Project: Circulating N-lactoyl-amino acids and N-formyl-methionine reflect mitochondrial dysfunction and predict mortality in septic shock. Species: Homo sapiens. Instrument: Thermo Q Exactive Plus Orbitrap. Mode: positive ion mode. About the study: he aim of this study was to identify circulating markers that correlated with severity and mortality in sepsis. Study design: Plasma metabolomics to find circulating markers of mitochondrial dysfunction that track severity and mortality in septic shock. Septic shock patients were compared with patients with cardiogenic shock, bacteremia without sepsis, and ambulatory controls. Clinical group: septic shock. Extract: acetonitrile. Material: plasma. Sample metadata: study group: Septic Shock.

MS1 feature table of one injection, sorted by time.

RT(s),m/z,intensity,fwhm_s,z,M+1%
120,100.112,1.6e5,105,-,-
120,76.076,9.8e4,13,-,-
120,283.175,6.5e4,13,-,-
120,564.358,5.9e4,18,-,-
120,224.061,5.3e4,13,-,-
121,388.253,2.3e5,16,1,18
121,476.306,1.7e5,17,1,28
121,174.112,1.6e5,28,-,-
121,187.135,1.3e5,11,-,-
121,256.175,7.8e4,12,-,-
121,317.056,5.9e4,55,-,-
122,639.138,3.8e5,24,1,35
122,399.156,2.5e5,34,-,-
122,223.084,2.4e5,12,-,-
122,185.136,2.4e5,11,-,-
122,165.066,1.9e5,13,-,-
122,252.178,1.6e5,16,-,-
122,652.004,1.4e5,28,-,-
122,173.071,6.9e4,35,-,-
122,877.803,6.6e4,39,-,-
122,296.135,5.4e4,11,-,-
122,592.894,5.3e4,25,-,-
122,627.534,4.7e4,5,-,-
122,303.112,4.6e4,11,-,-
124,186.126,2.6e5,13,-,-
124,432.280,1.9e5,17,1,24
124,167.118,7.1e4,12,-,-
124,145.133,6.2e4,11,-,-
125,143.118,6.3e5,13,1,9
125,212.118,4.3e5,17,-,-
125,258.065,2.4e5,13,-,-
125,298.097,2.0e5,16,-,-
125,244.191,1.2e5,21,-,-
125,342.242,1.1e5,31,-,-
125,239.077,1.0e5,13,-,-
125,79.021,9.1e4,8,-,-
125,526.377,6.8e4,25,-,-
125,904.589,6.5e4,7,-,-
125,223.144,6.2e4,18,-,-
125,129.066,4.7e4,25,-,-
126,251.175,9.0e5,16,-,-
126,199.108,3.0e5,11,-,-
126,278.105,1.6e5,21,-,-
126,167.081,1.5e5,11,-,-
126,244.052,9.1e4,21,-,-
126,114.986,7.7e4,12,-,-
126,305.186,6.1e4,31,-,-
126,391.231,6.0e4,7,-,-
126,200.128,4.9e4,19,-,-
126,109.076,4.8e4,10,-,-
126,101.060,4.8e4,13,-,-
126,366.264,4.7e4,21,-,-
127,398.153,1.0e6,33,-,-
127,522.355,8.9e5,28,1,33
127,261.065,8.5e5,24,1,9
127,520.339,7.4e5,24,1,29
127,676.004,5.3e5,28,1,28
127,430.063,5.0e5,17,1,17
127,300.142,1.8e5,13,-,-
127,322.072,1.7e5,22,-,-
127,173.128,1.7e5,14,-,-
127,98.060,1.6e5,28,-,-
127,195.113,1.5e5,13,-,-
127,226.180,1.4e5,19,-,-
127,310.890,1.0e5,12,-,-
127,312.887,1.0e5,11,-,-
127,250.093,1.0e5,12,-,-
127,182.048,9.7e4,12,-,-
127,542.322,8.7e4,30,-,-
127,171.113,8.3e4,28,-,-
127,127.050,8.2e4,21,-,-
127,337.142,7.9e4,13,-,-
127,358.143,7.2e4,11,-,-
127,116.984,6.9e4,11,-,-
127,277.143,6.7e4,28,-,-
127,464.181,6.3e4,11,-,-
127,506.793,6.0e4,12,-,-
127,313.133,5.8e4,8,-,-
127,185.142,5.6e4,10,-,-
127,338.045,5.6e4,11,-,-
127,478.197,5.3e4,28,-,-
127,301.118,5.2e4,21,-,-
127,356.123,4.6e4,27,-,-
127,134.060,4.6e4,12,-,-
129,384.079,8.1e5,18,1,15
129,75.055,5.0e5,12,-,-
129,544.339,4.5e5,28,1,33
129,376.142,1.7e5,21,-,-
129,494.323,1.5e5,25,-,-
129,226.082,1.2e5,12,-,-
129,307.201,1.1e5,18,-,-
129,508.376,9.8e4,23,-,-
129,510.355,9.6e4,19,-,-
129,508.791,5.9e4,11,-,-
129,196.108,5.0e4,10,-,-
129,442.352,4.6e4,18,-,-
129,400.149,4.5e4,23,-,-
130,153.058,3.3e5,8,-,-
130,333.144,1.0e5,17,-,-
131,135.047,7.7e4,12,-,-
131,123.047,5.9e4,8,-,-
131,228.134,4.9e4,13,-,-
131,126.055,4.6e4,26,-,-
132,104.071,5.3e5,12,-,-
132,597.287,4.1e5,55,-,-
132,220.060,3.5e5,14,-,-
132,525.374,3.4e5,28,-,-
132,194.104,3.0e5,12,-,-
132,498.345,2.7e5,24,1,17
132,658.286,1.5e5,28,1,35
132,662.992,1.2e5,24,-,-
132,194.092,1.1e5,13,-,-
132,329.251,1.1e5,32,-,-
132,484.311,9.2e4,27,-,-
132,213.122,8.2e4,24,-,-
132,482.360,8.1e4,24,-,-
132,416.352,7.6e4,18,-,-
132,462.202,6.9e4,29,-,-
132,196.071,6.6e4,10,-,-
132,226.107,5.2e4,16,-,-
133,211.108,8.0e5,11,1,12
133,167.073,3.1e5,10,-,-
133,124.897,1.7e5,27,-,-
133,176.058,8.2e4,21,-,-
133,386.074,7.0e4,17,-,-
133,285.181,5.1e4,22,-,-
133,109.052,4.6e4,16,-,-
135,154.050,7.7e5,4,-,-
135,198.124,7.0e4,12,-,-
135,149.063,6.7e4,12,-,-
135,159.113,6.1e4,35,-,-
135,251.128,5.3e4,13,-,-
135,371.138,5.0e4,10,-,-
136,169.097,1.0e6,19,1,9
136,154.063,5.8e5,13,1,8
136,661.989,4.6e5,25,-,-
136,328.248,4.5e5,32,-,-
136,164.074,3.2e5,12,-,-
136,130.159,3.2e5,13,1,8
136,166.086,2.3e5,12,-,-
136,126.895,1.8e5,25,-,-
136,482.324,1.6e5,27,-,-
136,502.292,1.3e5,27,1,28
136,598.290,1.3e5,53,-,-
136,127.087,1.3e5,20,-,-
136,546.354,1.2e5,28,-,-
136,141.102,1.0e5,18,-,-
136,313.085,9.6e4,19,-,-
136,412.305,7.5e4,25,-,-
136,486.122,7.1e4,25,-,-
136,295.122,7.0e4,13,-,-
136,202.064,6.9e4,12,-,-
136,471.196,6.8e4,16,-,-
136,140.871,6.8e4,21,-,-
136,142.869,5.5e4,23,-,-
136,430.143,4.8e4,16,-,-
136,466.025,4.7e4,16,-,-
136,495.327,4.6e4,21,-,-
137,151.096,9.4e5,12,1,6
137,450.051,2.6e5,24,1,15
137,196.060,2.2e5,18,-,-
137,464.282,2.1e5,45,1,33
137,121.028,1.8e5,20,-,-
137,526.292,1.3e5,27,1,38
137,224.066,1.2e5,15,-,-
137,75.044,9.3e4,12,-,-
137,519.325,9.2e4,27,-,-
137,414.321,6.1e4,29,-,-
137,131.090,5.7e4,15,-,-
137,386.180,4.8e4,21,-,-
138,168.123,3.0e5,11,-,-
139,133.086,2.6e5,12,-,-
139,108.044,2.5e5,11,-,-
139,92.049,6.9e4,12,-,-
141,130.086,8.7e5,15,-,-
141,241.093,8.1e5,15,1,11
141,223.105,2.5e5,16,1,12
141,312.116,1.4e5,16,-,-
141,123.092,1.0e5,13,-,-
141,318.254,8.7e4,28,-,-
141,189.052,7.9e4,11,-,-
141,110.035,4.9e4,13,-,-
142,259.176,3.1e5,13,1,14
142,518.321,3.1e5,32,-,-
142,124.076,2.3e5,13,-,-
142,528.337,7.4e4,22,-,-
143,151.061,3.5e5,11,-,-
143,218.150,1.5e5,12,-,-
143,191.022,1.5e5,10,-,-
143,534.295,7.0e4,24,-,-
143,468.308,7.0e4,29,-,-
144,148.075,6.6e4,13,-,-
145,194.081,4.0e5,16,1,9
145,251.077,1.9e5,10,-,-
145,137.046,1.8e5,10,-,-
145,94.065,1.6e5,16,-,-
145,176.070,1.5e5,16,-,-
145,162.055,1.5e5,17,-,-
145,201.073,1.4e5,7,-,-
145,104.992,1.1e5,17,-,-
145,263.075,1.1e5,15,-,-
145,321.088,1.0e5,18,-,-
145,148.097,1.0e5,10,-,-
145,168.113,8.9e4,11,-,-
145,178.086,8.8e4,14,-,-
145,157.097,7.6e4,10,-,-
145,168.077,7.4e4,10,-,-
145,147.077,7.3e4,10,-,-
145,311.069,7.3e4,21,-,-
145,134.081,6.9e4,9,-,-
145,115.087,4.8e4,11,-,-
145,106.086,4.6e4,6,-,-
147,145.097,4.1e5,11,-,-
147,182.079,3.9e5,9,-,-
147,657.082,3.0e5,32,1,27
147,142.086,2.7e5,10,-,-
147,112.051,2.4e5,8,-,-
147,95.024,2.3e5,8,-,-
147,338.232,1.8e5,25,1,19
147,274.183,1.7e5,18,1,14
147,129.066,1.6e5,9,-,-
147,269.059,1.6e5,22,-,-
147,454.292,1.5e5,25,1,25
147,167.056,1.4e5,14,-,-
147,128.071,1.4e5,29,-,-
147,782.979,1.3e5,36,1,33
147,185.092,1.2e5,10,-,-
147,273.059,1.1e5,11,-,-
147,480.308,1.0e5,28,1,28
147,240.024,9.4e4,7,-,-
147,335.067,9.4e4,10,-,-
147,333.051,9.0e4,11,-,-
147,478.292,8.6e4,28,1,36
147,238.107,8.1e4,21,-,-
147,289.033,6.3e4,11,-,-
147,489.267,6.1e4,36,-,-
147,593.333,5.9e4,21,1,42
147,113.035,5.8e4,9,-,-
147,602.242,5.5e4,45,-,-
147,804.960,5.1e4,35,-,-
147,123.047,4.6e4,8,-,-
148,109.032,1.8e5,6,-,-
148,129.102,5.2e4,10,-,-
148,283.047,4.6e4,19,-,-
152,96.044,6.8e5,12,1,6
152,141.004,6.9e4,11,-,-
153,167.079,9.2e5,10,1,7
153,172.040,8.5e5,4,-,-
153,183.053,4.9e4,10,-,-
154,533.293,5.9e4,26,-,-
154,162.986,4.6e4,10,-,-
156,611.107,7.6e5,16,1,28
156,302.232,4.2e5,21,1,15
156,386.290,1.8e5,32,1,27
156,336.216,1.7e5,20,1,22
156,102.055,1.4e5,14,-,-
156,234.043,1.3e5,14,-,-
156,384.274,1.1e5,31,-,-
156,388.305,8.2e4,26,1,28
156,679.064,7.9e4,34,1,34
156,356.242,7.7e4,44,1,29
156,210.076,6.0e4,24,-,-
157,312.217,8.5e5,21,1,21
157,102.066,7.2e5,10,1,4
157,536.092,2.7e5,20,1,27
157,305.157,2.1e5,12,1,19
157,360.274,1.6e5,29,-,-
157,330.227,1.2e5,21,1,22
157,140.071,9.3e4,12,-,-
157,237.038,7.9e4,11,-,-
157,481.050,6.0e4,34,-,-
157,495.222,5.7e4,32,-,-
157,122.069,5.4e4,7,-,-
157,310.155,4.7e4,12,-,-
158,188.014,1.7e5,11,-,-
158,90.037,1.0e5,12,-,-
158,191.017,1.0e5,11,-,-
158,208.111,9.9e4,12,-,-
158,85.028,9.4e4,9,-,-
158,232.064,6.5e4,12,-,-
158,359.262,6.2e4,29,-,-
158,105.037,4.9e4,12,-,-
158,108.048,4.8e4,11,-,-
159,621.958,9.9e4,22,1,25
159,132.048,8.1e4,14,-,-
159,529.029,4.9e4,31,-,-
160,199.082,7.0e5,12,1,8
160,146.081,3.6e5,4,-,-
160,647.973,3.0e5,23,1,28
160,300.217,3.0e5,20,1,17
160,211.119,2.8e5,12,1,10
160,221.064,2.1e5,12,1,11
160,171.088,1.8e5,14,-,-
160,180.088,1.5e5,11,-,-
160,113.071,1.4e5,12,-,-
160,291.222,9.2e4,21,-,-
160,291.252,5.9e4,9,-,-
160,196.083,5.9e4,11,-,-
160,152.054,5.7e4,11,-,-
160,236.128,4.9e4,25,-,-
162,139.050,8.7e4,12,-,-
162,218.048,6.7e4,12,-,-
163,167.093,8.5e5,12,1,7
163,358.258,3.1e5,29,-,-
163,267.077,1.4e5,12,-,-
163,85.028,1.0e5,19,-,-
163,312.207,7.6e4,23,-,-
163,81.033,6.6e4,35,-,-
164,171.113,1.2e5,12,-,-
164,524.072,7.6e4,33,1,26
167,142.061,5.6e5,13,1,6
167,235.119,4.7e5,13,1,12
167,293.147,3.1e5,30,1,13
167,168.063,2.5e5,10,-,-
167,199.108,2.4e5,15,1,8
167,245.095,1.4e5,11,1,14
167,84.081,7.9e4,13,-,-
167,107.967,6.5e4,38,-,-
167,158.081,6.4e4,11,-,-
167,257.101,5.4e4,14,-,-
167,184.037,4.9e4,10,-,-
167,196.060,4.9e4,26,-,-
167,128.953,4.6e4,13,-,-
168,204.134,6.7e5,10,1,9
168,271.165,5.0e5,30,1,17
168,212.103,1.9e5,11,1,11
168,121.028,1.9e5,29,-,-
168,248.168,9.4e4,21,-,-
168,137.046,8.5e4,11,-,-
168,432.310,7.9e4,35,-,-
168,134.081,6.5e4,10,-,-
169,167.074,7.9e4,11,-,-
170,234.085,1.0e5,11,-,-
170,309.121,6.4e4,34,-,-
172,198.062,1.8e5,11,-,-
172,201.087,8.9e4,13,-,-
173,240.003,6.7e4,20,-,-
173,425.069,4.8e4,10,-,-
174,140.082,4.2e5,18,1,7
174,105.066,7.2e4,10,-,-
174,132.987,6.6e4,20,-,-
174,403.087,4.6e4,18,-,-
175,633.957,1.4e5,24,1,23
175,100.039,9.3e4,14,-,-
175,129.066,6.1e4,20,-,-
175,194.085,5.9e4,11,-,-
175,414.300,5.2e4,39,-,-
177,522.077,7.7e5,19,1,25
177,180.065,6.4e5,24,-,-
177,139.048,1.0e5,11,-,-
177,450.321,6.2e4,34,1,34
177,259.165,4.6e4,17,-,-
178,143.081,1.2e5,16,-,-
178,188.054,7.9e4,10,-,-
178,203.089,6.5e4,11,-,-
178,322.122,6.2e4,19,-,-
178,173.078,4.8e4,10,-,-
179,324.059,4.5e5,14,1,12
179,166.072,2.8e5,10,-,-
181,137.071,6.7e5,27,-,-
181,197.084,8.5e4,11,-,-
181,590.181,7.7e4,10,-,-
181,219.066,5.6e4,10,-,-
181,173.043,5.4e4,11,-,-
181,224.125,5.3e4,13,-,-
181,187.108,4.9e4,13,-,-
182,321.059,9.4e5,11,1,11
182,308.085,9.3e5,13,1,12
182,286.103,6.9e5,11,1,11
182,414.148,5.4e5,20,1,24
182,341.156,4.2e5,13,1,15
182,136.062,2.8e5,11,-,-
182,494.045,2.7e5,18,1,21
182,185.092,2.1e5,11,-,-
182,195.076,2.0e5,40,-,-
182,587.182,1.8e5,9,1,29
182,424.211,1.6e5,15,-,-
182,479.229,1.5e5,36,1,26
182,202.144,9.9e4,16,-,-
182,284.062,4.5e4,26,-,-
182,229.118,4.5e4,22,-,-
183,356.222,8.4e5,15,1,22
183,354.122,6.6e5,11,1,20
183,390.193,6.0e5,10,1,19
183,121.065,2.1e5,12,-,-
183,262.012,1.8e5,12,-,-
183,246.108,1.3e5,9,-,-
183,581.239,9.8e4,19,-,-
183,636.218,8.5e4,10,1,34
183,181.069,6.4e4,19,-,-
183,277.986,5.6e4,11,-,-
183,240.030,5.5e4,10,-,-
183,145.076,4.8e4,15,-,-
183,107.049,4.7e4,15,-,-
183,138.091,4.7e4,12,-,-
183,230.079,4.6e4,20,-,-
184,279.131,8.0e5,9,1,13
184,508.061,1.8e5,14,1,23
184,183.088,1.3e5,11,-,-
184,201.021,1.3e5,11,-,-
